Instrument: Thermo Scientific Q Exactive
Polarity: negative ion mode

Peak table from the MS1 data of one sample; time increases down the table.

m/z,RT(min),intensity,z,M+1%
714.956,17.38,6.3e5,-,-
646.018,17.38,5.1e5,-,-
493.492,17.38,4.3e5,-,-
595.492,17.38,4.0e5,-,-
605.017,17.38,3.9e5,-,-
823.011,17.38,3.2e5,-,-
99.038,17.38,2.8e5,-,-
424.983,17.39,3.3e5,-,-
802.953,17.39,3.2e5,-,-
280.979,17.40,9.0e5,-,-
914.986,17.40,8.4e5,-,-
718.467,17.40,4.0e5,-,-
882.473,17.40,2.8e5,-,-
874.486,17.40,6.4e5,-,-
962.050,17.40,3.9e5,-,-
636.494,17.40,3.8e5,-,-
751.975,17.40,3.5e5,-,-
488.984,17.40,3.2e5,-,-
774.976,17.41,3.9e5,-,-
563.515,17.41,3.6e5,-,-
767.982,17.41,3.0e5,-,-
791.982,17.41,1.5e6,1,26
915.487,17.41,5.6e5,-,-
800.470,17.41,4.7e5,-,-
955.987,17.41,4.6e5,2,82
364.979,17.41,3.7e5,-,-
706.986,17.41,3.4e5,-,-
304.849,17.42,1.8e6,-,-
386.777,17.42,1.1e6,-,-
222.896,17.42,6.7e5,-,-
141.965,17.42,5.8e5,-,-
128.005,17.42,3.9e5,-,-
468.697,17.42,4.4e5,-,-
142.325,17.42,3.4e5,-,-
729.974,17.42,3.0e5,-,-
887.029,17.42,2.6e5,-,-
844.964,17.43,1.3e6,-,-
411.992,17.43,1.1e6,-,-
541.979,17.43,7.6e5,-,-
698.999,17.43,6.1e5,-,-
728.022,17.43,5.0e5,-,-
633.541,17.43,3.3e5,-,-
879.545,17.43,3.3e5,-,-
833.981,17.43,3.2e5,-,-
263.149,17.43,3.1e5,-,-
471.009,17.43,1.0e6,-,-
710.480,17.43,9.0e5,-,-
635.963,17.43,7.5e5,-,-
665.985,17.43,5.1e5,-,-
387.314,17.43,4.7e5,-,-
647.972,17.43,4.1e5,-,-
673.974,17.43,3.6e5,-,-
817.510,17.43,3.2e5,-,-
494.996,17.43,3.0e5,-,-
740.502,17.43,2.3e5,-,-
304.817,17.44,7.0e5,-,-
779.962,17.44,2.4e5,-,-
759.469,17.44,3.5e5,-,-
851.026,17.44,3.3e5,-,-
380.935,17.45,4.8e5,-,-
553.960,17.45,3.1e5,-,-
181.087,17.45,3.0e5,-,-
139.727,17.45,2.8e5,-,-
750.981,17.45,1.6e6,-,-
904.984,17.45,4.5e5,-,-
951.992,17.45,4.3e5,-,-
837.980,17.45,4.1e5,-,-
509.988,17.45,3.5e5,-,-
654.005,17.45,2.7e5,-,-
511.026,17.46,4.2e5,-,-
915.987,17.46,3.1e5,-,-
685.976,17.46,5.7e5,-,-
513.488,17.46,3.8e5,-,-
878.961,17.46,3.8e5,-,-
516.951,17.46,2.9e5,-,-
646.018,17.47,5.7e5,-,-
869.991,17.47,5.3e5,-,-
814.018,17.47,3.9e5,-,-
488.984,17.47,3.1e5,-,-
795.975,17.47,2.7e5,-,-
726.980,17.47,4.6e5,-,-
554.992,17.47,4.5e5,-,-
636.465,17.47,2.8e5,-,-
636.994,17.47,2.7e5,-,-
306.198,17.47,2.7e5,-,-
82.003,17.48,7.2e5,-,-
387.320,17.48,4.3e5,-,-
546.474,17.48,2.9e5,-,-
493.995,17.48,1.3e6,-,-
386.790,17.48,1.2e6,-,-
223.147,17.48,9.0e5,-,-
692.974,17.48,8.5e5,-,-
756.542,17.48,6.4e5,-,-
891.526,17.48,5.8e5,-,-
429.024,17.48,4.7e5,-,-
759.963,17.48,3.2e5,-,-
305.227,17.49,7.6e5,-,-
881.972,17.49,4.9e5,-,-
526.987,17.49,4.8e5,-,-
927.968,17.49,3.4e5,-,-
955.987,17.49,5.0e5,-,-
870.493,17.49,4.0e5,-,-
987.012,17.49,3.1e5,-,-
387.270,17.50,1.5e6,-,-
304.824,17.50,8.0e5,-,-
860.996,17.50,6.1e5,-,-
659.002,17.50,5.6e5,-,-
673.029,17.50,4.2e5,-,-
551.445,17.50,4.1e5,-,-
967.965,17.50,3.8e5,-,-
973.528,17.50,3.3e5,-,-
879.546,17.50,5.2e5,-,-
106.041,17.50,4.1e5,-,-
591.992,17.50,3.6e5,-,-
645.475,17.50,3.4e5,-,-
767.983,17.50,2.9e5,2,67
986.011,17.51,9.5e5,-,-
944.007,17.51,8.6e5,1,20
469.354,17.51,7.3e5,-,-
781.005,17.51,5.9e5,-,-
583.981,17.51,5.2e5,-,-
694.506,17.51,4.9e5,-,-
838.545,17.51,4.8e5,-,-
142.324,17.51,4.0e5,-,-
139.726,17.51,3.4e5,-,-
729.975,17.51,3.2e5,-,-
291.008,17.51,1.4e6,-,-
305.222,17.51,5.9e5,-,-
616.998,17.51,5.7e5,-,-
800.471,17.51,5.3e5,-,-
674.539,17.51,4.2e5,-,-
911.494,17.51,3.6e5,2,92
225.994,17.51,3.3e5,-,-
522.011,17.52,4.3e5,-,-
155.033,17.52,3.0e5,-,-
892.027,17.52,3.0e5,-,-
706.986,17.52,4.7e5,-,-
592.975,17.52,3.6e5,-,-
563.013,17.53,1.2e6,2,48
386.787,17.53,1.4e6,-,-
468.710,17.53,7.4e5,-,-
386.737,17.53,5.0e5,-,-
550.622,17.53,3.6e5,-,-
956.487,17.53,3.6e5,-,-
630.959,17.53,3.5e5,-,-
570.986,17.53,3.2e5,-,-
606.970,17.54,4.0e5,-,-
516.951,17.54,2.9e5,-,-
744.014,17.54,2.6e5,-,-
904.008,17.54,1.4e6,-,-
780.503,17.54,1.1e6,-,-
733.014,17.54,4.8e5,-,-
587.476,17.54,4.7e5,-,-
631.969,17.54,3.8e5,-,-
723.527,17.54,3.7e5,-,-
286.974,17.54,3.2e5,-,-
526.988,17.54,3.0e5,-,-
710.481,17.55,7.7e5,-,-
592.029,17.55,5.3e5,-,-
796.960,17.55,4.8e5,-,-
736.009,17.55,4.2e5,-,-
444.986,17.55,4.1e5,-,-
509.988,17.55,3.0e5,-,-
345.220,17.55,2.6e5,-,-
644.975,17.55,7.1e5,-,-
699.001,17.55,6.6e5,-,-
469.359,17.55,6.1e5,-,-
769.023,17.55,5.5e5,-,-
919.983,17.55,3.9e5,-,-
718.467,17.55,3.8e5,-,-
612.504,17.55,3.5e5,-,-
635.015,17.56,1.7e6,-,-
534.493,17.56,1.0e6,-,-
837.981,17.56,4.5e5,-,-
818.010,17.56,4.0e5,-,-
561.975,17.56,4.0e5,-,-
695.006,17.56,3.1e5,-,-
846.531,17.56,3.1e5,-,-
776.509,17.56,5.2e5,-,-
759.470,17.56,5.1e5,-,-
562.972,17.56,5.0e5,-,-
106.041,17.56,4.6e5,-,-
882.473,17.56,3.7e5,-,-
176.984,17.56,3.0e5,-,-
934.954,17.57,4.5e5,-,-
703.012,17.57,3.5e5,-,-
167.065,17.57,2.8e5,-,-
73.029,17.58,4.4e5,-,-
727.478,17.58,3.1e5,-,-
795.977,17.58,3.1e5,-,-
757.042,17.58,3.1e5,-,-
785.017,17.58,3.0e5,-,-
344.812,17.58,2.8e5,-,-
746.952,17.58,2.4e5,-,-
144.024,17.58,5.2e5,-,-
810.025,17.58,4.8e5,-,-
594.962,17.58,4.7e5,-,-
766.955,17.58,2.8e5,-,-
127.997,17.59,1.8e6,-,-
429.024,17.59,4.5e5,-,-
920.547,17.59,4.1e5,-,-
387.269,17.59,1.6e6,-,-
469.350,17.59,7.4e5,-,-
879.546,17.59,3.6e5,-,-
739.501,17.60,1.2e6,-,-
821.504,17.60,8.7e5,-,-
840.970,17.60,6.7e5,-,-
693.964,17.60,4.3e5,-,-
551.447,17.60,3.7e5,-,-
621.999,17.60,3.3e5,-,-
728.022,17.61,5.7e5,-,-
863.006,17.61,3.9e5,-,-
183.014,17.61,3.3e5,-,-
513.489,17.61,2.7e5,-,-
944.508,17.61,6.5e5,-,-
755.977,17.61,4.8e5,-,-
451.988,17.61,3.2e5,-,-
488.005,17.61,3.0e5,-,-
390.001,17.61,2.8e5,-,-
305.230,17.62,8.1e5,-,-
951.994,17.62,5.2e5,-,-
796.960,17.62,4.7e5,-,-
757.043,17.62,3.9e5,-,-
767.982,17.62,3.7e5,-,-
636.465,17.62,3.1e5,-,-
255.233,17.62,3.1e5,-,-
606.942,17.62,2.9e5,-,-
725.955,17.62,2.8e5,-,-
687.021,17.62,8.8e5,-,-
741.006,17.62,5.4e5,-,-
713.971,17.62,5.0e5,-,-
879.546,17.62,4.2e5,-,-
851.025,17.62,4.1e5,-,-
766.955,17.62,3.9e5,-,-
818.011,17.62,3.8e5,-,-
878.962,17.62,3.2e5,-,-
777.008,17.62,3.1e5,-,-
694.505,17.63,7.7e5,-,-
874.486,17.63,7.0e5,-,-
846.030,17.63,5.3e5,-,-
899.013,17.63,4.8e5,-,-
100.010,17.63,4.7e5,-,-
665.985,17.63,4.5e5,-,-
838.981,17.63,3.1e5,-,-
952.494,17.63,4.1e5,-,-
811.949,17.63,3.2e5,-,-
142.319,17.63,3.0e5,-,-
143.023,17.64,1.1e6,-,-
788.490,17.64,6.1e5,-,-
380.935,17.64,5.0e5,-,-
712.964,17.64,3.5e5,-,-
945.009,17.64,3.1e5,-,-
176.984,17.64,2.8e5,-,-
305.225,17.64,8.2e5,-,-
985.508,17.64,4.5e5,-,-
222.891,17.65,8.4e5,-,-
776.510,17.65,6.8e5,-,-
120.038,17.65,5.7e5,-,-
800.470,17.65,4.2e5,-,-
756.980,17.65,4.0e5,-,-
682.025,17.65,3.9e5,-,-
386.785,17.65,1.6e6,1,8
940.012,17.65,5.7e5,-,-
885.965,17.65,5.0e5,-,-
781.003,17.65,5.0e5,-,-
550.619,17.65,3.9e5,-,-
283.961,17.65,2.9e5,-,-
923.473,17.65,2.8e5,-,-
657.498,17.66,1.6e6,-,-
468.707,17.66,8.4e5,-,-
554.015,17.66,5.3e5,-,-
595.492,17.66,3.9e5,-,-
504.971,17.66,3.8e5,-,-
877.977,17.66,3.7e5,-,-
624.984,17.66,3.7e5,-,-
142.325,17.66,3.4e5,-,-
846.532,17.66,3.1e5,-,-
779.963,17.66,2.6e5,-,-
73.029,17.66,5.4e5,-,-
389.291,17.66,4.0e5,-,-
956.490,17.66,3.7e5,-,-
139.728,17.66,3.5e5,-,-
262.877,17.66,2.9e5,-,-
673.998,17.66,2.5e5,-,-
677.466,17.67,5.4e5,-,-
922.973,17.67,5.1e5,-,-
493.492,17.67,4.2e5,-,-
141.966,17.67,7.8e5,-,-
141.144,17.67,7.1e5,-,-
981.016,17.67,2.8e5,-,-
904.983,17.67,2.7e5,-,-
859.012,17.68,5.5e5,-,-
992.994,17.68,3.4e5,-,-
141.194,17.68,3.1e5,-,-
805.528,17.68,3.0e5,-,-
636.465,17.68,2.7e5,-,-
688.975,17.68,2.6e5,-,-
106.041,17.68,8.7e5,-,-
305.230,17.68,6.3e5,-,-
469.360,17.68,5.7e5,-,-
785.015,17.68,4.0e5,-,-
726.979,17.69,4.1e5,-,-
757.042,17.69,3.4e5,-,-
469.417,17.69,2.7e5,-,-
846.030,17.69,7.5e5,-,-
694.505,17.69,7.2e5,-,-
541.979,17.69,7.0e5,-,-
387.270,17.70,1.6e6,1,7
551.445,17.70,4.3e5,-,-
897.498,17.70,4.3e5,-,-
850.525,17.70,9.2e5,-,-
973.027,17.70,6.2e5,-,-
858.512,17.70,5.8e5,-,-
583.482,17.70,5.3e5,-,-
674.539,17.70,5.2e5,-,-
511.027,17.70,4.5e5,-,-
706.987,17.70,4.4e5,-,-
142.325,17.70,3.4e5,-,-
723.528,17.70,3.3e5,-,-
276.950,17.70,3.2e5,-,-
911.494,17.71,5.2e5,2,59
769.023,17.71,5.2e5,-,-
905.012,17.71,3.9e5,-,-
181.087,17.71,2.2e5,-,-
116.072,17.71,7.1e5,-,-
662.010,17.71,3.2e5,-,-
969.035,17.71,3.0e5,-,-
553.959,17.71,2.7e5,-,-
710.481,17.72,7.2e5,-,-
603.974,17.72,4.6e5,-,-
673.029,17.72,4.5e5,-,-
521.970,17.72,4.1e5,-,-
900.013,17.72,3.3e5,-,-
674.038,17.72,9.9e5,-,-
522.011,17.72,5.8e5,-,-
676.993,17.72,2.9e5,-,-
932.026,17.73,9.1e5,2,61
903.507,17.73,6.7e5,-,-
881.049,17.73,4.9e5,-,-
594.961,17.73,4.8e5,-,-
550.618,17.73,4.4e5,-,-
816.969,17.73,3.0e5,-,-
386.786,17.73,1.5e6,1,7
873.985,17.73,9.4e5,-,-
891.525,17.73,8.5e5,-,-
468.703,17.73,7.9e5,-,-
865.999,17.73,3.3e5,-,-
544.941,17.74,4.6e5,-,-
973.529,17.74,4.2e5,-,-
488.984,17.74,3.4e5,-,-
963.974,17.74,3.2e5,-,-
387.313,17.75,4.3e5,-,-
583.983,17.75,4.2e5,-,-
143.108,17.75,3.5e5,-,-
511.027,17.75,3.2e5,-,-
808.983,17.75,3.1e5,-,-
870.493,17.75,5.8e5,2,55
101.061,17.75,3.4e5,-,-
166.984,17.75,3.3e5,-,-
424.983,17.75,3.1e5,-,-
952.496,17.75,2.9e5,-,-
616.998,17.76,6.5e5,-,-
940.013,17.76,5.9e5,-,-
563.515,17.76,5.6e5,-,-
603.973,17.76,5.2e5,-,-
631.969,17.76,4.9e5,-,-
106.041,17.76,4.8e5,-,-
800.470,17.76,4.1e5,-,-
139.727,17.76,3.6e5,-,-
838.982,17.76,3.0e5,-,-
891.024,17.76,1.2e6,-,-
809.524,17.76,1.1e6,-,-
594.990,17.76,8.6e5,-,-
653.505,17.76,6.2e5,-,-
736.008,17.76,5.1e5,-,-
329.987,17.76,3.2e5,-,-
636.494,17.76,3.0e5,-,-
141.067,17.77,7.6e5,-,-
799.046,17.77,6.8e5,-,-
755.976,17.77,5.4e5,-,-
851.026,17.77,5.2e5,-,-
682.025,17.77,4.4e5,-,-
824.996,17.77,4.3e5,-,-
751.979,17.77,4.1e5,-,-
677.466,17.77,3.9e5,-,-
636.018,17.77,3.5e5,-,-
818.011,17.77,3.0e5,-,-
610.970,17.77,1.3e6,-,-
758.967,17.77,8.2e5,-,-
833.485,17.77,6.6e5,-,-
468.713,17.77,6.3e5,-,-
141.967,17.77,6.3e5,-,-
486.983,17.77,5.5e5,-,-
717.017,17.77,4.9e5,-,-
650.987,17.77,4.7e5,-,-
807.957,17.77,3.7e5,-,-
550.628,17.77,3.5e5,-,-
529.986,17.77,3.4e5,-,-
787.989,17.78,1.3e6,1,35
880.047,17.78,1.2e6,-,-
